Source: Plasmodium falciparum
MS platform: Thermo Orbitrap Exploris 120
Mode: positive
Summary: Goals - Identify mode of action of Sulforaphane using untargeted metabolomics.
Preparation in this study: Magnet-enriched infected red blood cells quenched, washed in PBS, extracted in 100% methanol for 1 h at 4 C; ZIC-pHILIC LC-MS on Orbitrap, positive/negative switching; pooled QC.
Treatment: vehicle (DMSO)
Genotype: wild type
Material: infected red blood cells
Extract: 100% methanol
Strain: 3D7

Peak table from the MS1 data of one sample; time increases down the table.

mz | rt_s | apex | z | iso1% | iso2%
378.146 | 679 | 2.7e5 | - | - | -
715.123 | 680 | 7.4e5 | - | - | -
246.181 | 680 | 6.1e5 | - | - | -
136.062 | 680 | 5.3e5 | - | - | -
476.142 | 680 | 4.6e5 | - | - | -
310.113 | 680 | 2.4e5 | - | - | -
535.164 | 681 | 2.0e6 | - | - | -
244.094 | 681 | 6.8e5 | - | - | -
348.070 | 681 | 6.3e5 | - | - | -
229.088 | 681 | 5.5e5 | - | - | -
378.071 | 681 | 4.8e5 | - | - | -
409.154 | 681 | 3.7e5 | - | - | -
506.014 | 681 | 3.6e5 | - | - | -
308.064 | 681 | 3.4e5 | - | - | -
538.163 | 681 | 2.6e5 | - | - | -
687.200 | 681 | 2.5e5 | - | - | -
212.104 | 681 | 2.5e5 | - | - | -
360.061 | 681 | 2.3e5 | - | - | -
431.073 | 682 | 1.0e6 | - | - | -
350.149 | 682 | 6.0e5 | - | - | -
202.107 | 682 | 5.2e5 | - | - | -
245.061 | 682 | 5.1e5 | - | - | -
441.184 | 682 | 4.2e5 | - | - | -
511.097 | 682 | 3.3e5 | - | - | -
197.076 | 682 | 2.5e5 | - | - | -
186.106 | 683 | 2.2e6 | - | - | -
707.076 | 683 | 7.4e5 | - | - | -
444.057 | 683 | 3.8e5 | - | - | -
311.186 | 683 | 2.3e5 | - | - | -
434.162 | 684 | 2.5e6 | - | - | -
338.050 | 684 | 1.8e6 | - | - | -
147.070 | 684 | 1.3e6 | - | - | -
232.092 | 684 | 1.2e6 | - | - | -
179.041 | 684 | 1.2e6 | - | - | -
300.084 | 684 | 1.1e6 | 1 | 15 | -
574.106 | 684 | 9.3e5 | - | - | -
112.050 | 684 | 4.6e5 | - | - | -
355.223 | 684 | 3.4e5 | - | - | -
279.093 | 684 | 3.4e5 | - | - | -
552.060 | 684 | 3.1e5 | - | - | -
499.057 | 684 | 2.2e5 | - | - | -
285.047 | 684 | 7.4e5 | - | - | -
287.044 | 684 | 5.1e5 | - | - | -
446.054 | 684 | 4.6e5 | - | - | -
716.062 | 684 | 3.7e5 | - | - | -
343.145 | 684 | 2.5e5 | - | - | -
453.313 | 684 | 2.3e5 | - | - | -
79.452 | 684 | 2.1e5 | - | - | -
358.164 | 685 | 1.9e6 | 1 | 14 | -
173.021 | 685 | 7.3e5 | - | - | -
446.154 | 685 | 6.8e5 | - | - | -
517.182 | 685 | 2.8e5 | - | - | -
130.040 | 685 | 2.3e5 | - | - | -
158.081 | 685 | 2.2e5 | - | - | -
719.058 | 686 | 1.3e6 | - | - | -
337.051 | 686 | 5.0e5 | - | - | -
85.028 | 686 | 4.6e5 | - | - | -
145.134 | 686 | 3.1e5 | - | - | -
124.039 | 686 | 2.7e5 | - | - | -
709.073 | 687 | 2.9e6 | - | - | -
146.092 | 687 | 2.0e6 | 1 | 18 | -
166.089 | 687 | 1.6e6 | - | - | -
340.047 | 687 | 1.4e6 | - | - | -
177.043 | 687 | 1.2e6 | - | - | -
293.146 | 687 | 9.2e5 | - | - | -
342.044 | 687 | 5.9e5 | - | - | -
712.068 | 687 | 5.0e5 | - | - | -
181.038 | 687 | 4.3e5 | - | - | -
439.186 | 687 | 4.3e5 | - | - | -
436.159 | 687 | 3.0e5 | - | - | -
754.158 | 687 | 2.3e5 | - | - | -
456.201 | 688 | 1.0e6 | 1 | 19 | -
283.050 | 688 | 4.0e5 | - | - | -
268.086 | 689 | 2.0e6 | - | - | -
608.089 | 689 | 5.0e5 | - | - | -
213.095 | 689 | 4.5e5 | - | - | -
721.055 | 689 | 4.3e5 | - | - | -
613.182 | 689 | 2.7e5 | - | - | -
876.071 | 689 | 2.5e5 | - | - | -
130.086 | 689 | 2.1e5 | - | - | -
147.065 | 690 | 8.3e5 | - | - | -
131.047 | 690 | 6.7e5 | - | - | -
435.166 | 690 | 4.6e5 | - | - | -
80.049 | 690 | 4.2e5 | - | - | -
471.113 | 690 | 4.0e5 | - | - | -
239.106 | 690 | 3.9e5 | - | - | -
873.074 | 690 | 3.5e5 | - | - | -
315.128 | 690 | 3.4e5 | - | - | -
191.040 | 690 | 3.4e5 | - | - | -
217.062 | 690 | 3.3e5 | - | - | -
493.094 | 690 | 3.2e5 | - | - | -
152.032 | 690 | 3.1e5 | - | - | -
171.076 | 691 | 6.0e5 | - | - | -
679.550 | 691 | 3.4e5 | - | - | -
448.051 | 691 | 3.2e5 | - | - | -
246.110 | 691 | 2.7e5 | - | - | -
169.058 | 692 | 2.5e6 | - | - | -
147.081 | 692 | 2.0e6 | - | - | -
147.084 | 692 | 1.0e6 | - | - | -
117.139 | 692 | 8.5e5 | - | - | -
